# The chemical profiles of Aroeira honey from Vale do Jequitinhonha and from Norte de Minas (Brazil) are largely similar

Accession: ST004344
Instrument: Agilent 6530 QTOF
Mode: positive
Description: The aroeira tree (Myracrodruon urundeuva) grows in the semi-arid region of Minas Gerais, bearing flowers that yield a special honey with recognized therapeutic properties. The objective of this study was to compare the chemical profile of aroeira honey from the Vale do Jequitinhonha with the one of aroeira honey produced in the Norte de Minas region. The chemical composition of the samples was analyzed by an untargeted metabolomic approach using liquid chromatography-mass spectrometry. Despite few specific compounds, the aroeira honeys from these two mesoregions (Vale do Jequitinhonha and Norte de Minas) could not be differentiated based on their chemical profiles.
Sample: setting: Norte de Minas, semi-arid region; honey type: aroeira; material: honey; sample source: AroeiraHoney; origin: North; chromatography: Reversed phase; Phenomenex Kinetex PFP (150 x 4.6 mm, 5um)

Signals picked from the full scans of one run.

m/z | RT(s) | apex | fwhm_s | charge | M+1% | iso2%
601.069 | 552 | 1.6e3 | 4 | - | - | -
465.231 | 552 | 1.5e3 | 4 | - | - | -
108.996 | 552 | 1.3e3 | 4 | - | - | -
195.077 | 552 | 1.2e3 | 3 | - | - | -
599.070 | 552 | 1.2e3 | 5 | - | - | -
360.106 | 552 | 1.1e3 | 16 | - | - | -
111.080 | 552 | 3.8e3 | 5 | - | - | -
105.070 | 552 | 2.9e3 | 7 | - | - | -
565.107 | 552 | 2.4e3 | 3 | 1 | 35 | -
439.232 | 552 | 2.2e3 | 5 | - | - | -
401.249 | 552 | 2.1e3 | 4 | - | - | -
527.226 | 552 | 1.9e3 | 3 | - | - | -
267.067 | 552 | 1.9e3 | 5 | - | - | -
227.052 | 552 | 1.8e3 | 4 | - | - | -
323.107 | 552 | 1.7e3 | 3 | - | - | -
253.127 | 552 | 1.6e3 | 4 | - | - | -
581.265 | 552 | 1.6e3 | 4 | - | - | -
243.064 | 552 | 1.4e3 | 5 | - | - | -
430.200 | 552 | 1.4e3 | 3 | - | - | -
533.262 | 552 | 1.2e3 | 4 | - | - | -
123.010 | 552 | 1.2e3 | 6 | - | - | -
140.066 | 552 | 1.1e3 | 4 | - | - | -
438.236 | 553 | 3.4e3 | 6 | - | - | -
267.063 | 553 | 1.9e3 | 5 | - | - | -
245.130 | 553 | 1.3e3 | 7 | - | - | -
314.127 | 553 | 2.4e3 | 4 | - | - | -
308.133 | 553 | 2.0e3 | 5 | - | - | -
551.249 | 553 | 1.3e3 | 6 | - | - | -
318.110 | 554 | 2.4e3 | 4 | - | - | -
223.097 | 554 | 1.1e3 | 6 | - | - | -
147.055 | 554 | 4.7e3 | 4 | - | - | -
211.085 | 554 | 2.4e3 | 7 | - | - | -
329.173 | 554 | 1.9e3 | 17 | - | - | -
315.152 | 554 | 1.9e3 | 8 | - | - | -
106.065 | 555 | 4.9e3 | 4 | - | - | -
329.169 | 555 | 2.3e3 | 15 | - | - | -
297.240 | 555 | 2.1e3 | 14 | - | - | -
167.106 | 555 | 1.9e3 | 5 | - | - | -
331.131 | 555 | 1.8e3 | 14 | - | - | -
149.058 | 555 | 1.6e3 | 6 | - | - | -
353.112 | 555 | 1.3e3 | 6 | - | - | -
433.216 | 555 | 1.1e3 | 4 | - | - | -
123.117 | 555 | 1.1e3 | 10 | - | - | -
258.113 | 556 | 2.0e3 | 3 | - | - | -
258.149 | 556 | 1.9e3 | 4 | - | - | -
228.101 | 556 | 1.8e3 | 9 | - | - | -
305.152 | 556 | 1.2e3 | 3 | - | - | -
133.100 | 556 | 1.2e3 | 12 | - | - | -
259.114 | 556 | 1.6e3 | 3 | - | - | -
349.095 | 556 | 1.4e3 | 9 | - | - | -
121.100 | 556 | 1.3e3 | 8 | - | - | -
413.136 | 556 | 1.1e3 | 5 | - | - | -
362.195 | 556 | 1.1e3 | 5 | - | - | -
144.066 | 557 | 4.6e3 | 3 | 1 | 19 | -
285.123 | 557 | 4.6e3 | 4 | - | - | -
287.102 | 557 | 3.6e3 | 4 | - | - | -
169.075 | 557 | 2.7e3 | 6 | - | - | -
334.108 | 557 | 2.5e3 | 19 | - | - | -
193.140 | 557 | 2.0e3 | 4 | - | - | -
255.107 | 557 | 1.8e3 | 3 | - | - | -
276.161 | 557 | 1.6e3 | 4 | - | - | -
376.130 | 557 | 1.4e3 | 11 | - | - | -
267.116 | 557 | 1.2e3 | 5 | - | - | -
271.085 | 557 | 4.8e3 | 4 | - | - | -
411.162 | 557 | 3.8e3 | 4 | 1 | 32 | -
319.172 | 557 | 2.2e3 | 6 | 1 | 28 | -
265.023 | 557 | 1.3e3 | 11 | - | - | -
245.079 | 557 | 1.3e3 | 3 | - | - | -
178.086 | 557 | 1.2e3 | 8 | - | - | -
134.941 | 557 | 1.2e3 | 4 | - | - | -
353.302 | 557 | 1.1e3 | 17 | - | - | -
215.081 | 558 | 5.0e3 | 5 | - | - | -
289.162 | 558 | 4.0e3 | 5 | - | - | -
121.064 | 558 | 2.9e3 | 6 | - | - | -
216.978 | 558 | 1.1e3 | 10 | - | - | -
216.124 | 558 | 1.4e3 | 6 | - | - | -
287.056 | 558 | 1.2e3 | 3 | - | - | -
264.122 | 558 | 1.2e3 | 7 | - | - | -
151.112 | 558 | 1.2e3 | 3 | - | - | -
336.108 | 559 | 2.0e3 | 5 | - | - | -
175.086 | 559 | 1.2e3 | 6 | - | - | -
261.052 | 559 | 1.1e3 | 6 | - | - | -
513.158 | 559 | 2.0e3 | 11 | - | - | -
309.123 | 559 | 1.3e3 | 5 | - | - | -
337.089 | 560 | 2.5e3 | 5 | - | - | -
279.160 | 560 | 1.2e3 | 12 | - | - | -
389.177 | 560 | 2.5e3 | 4 | - | - | -
381.116 | 561 | 4.5e3 | 8 | - | - | -
345.146 | 561 | 1.7e3 | 11 | - | - | -
317.114 | 561 | 1.5e3 | 12 | - | - | -
111.044 | 561 | 1.5e3 | 9 | - | - | -
587.071 | 561 | 1.3e3 | 3 | - | - | -
309.019 | 561 | 1.3e3 | 4 | - | - | -
132.080 | 561 | 1.1e3 | 11 | - | - | -
204.981 | 561 | 1.1e3 | 15 | - | - | -
249.025 | 561 | 4.3e3 | 5 | - | - | -
251.014 | 561 | 3.8e3 | 5 | - | - | -
385.051 | 561 | 3.7e3 | 5 | - | - | -
217.099 | 561 | 2.4e3 | 5 | - | - | -
204.011 | 561 | 2.4e3 | 5 | - | - | -
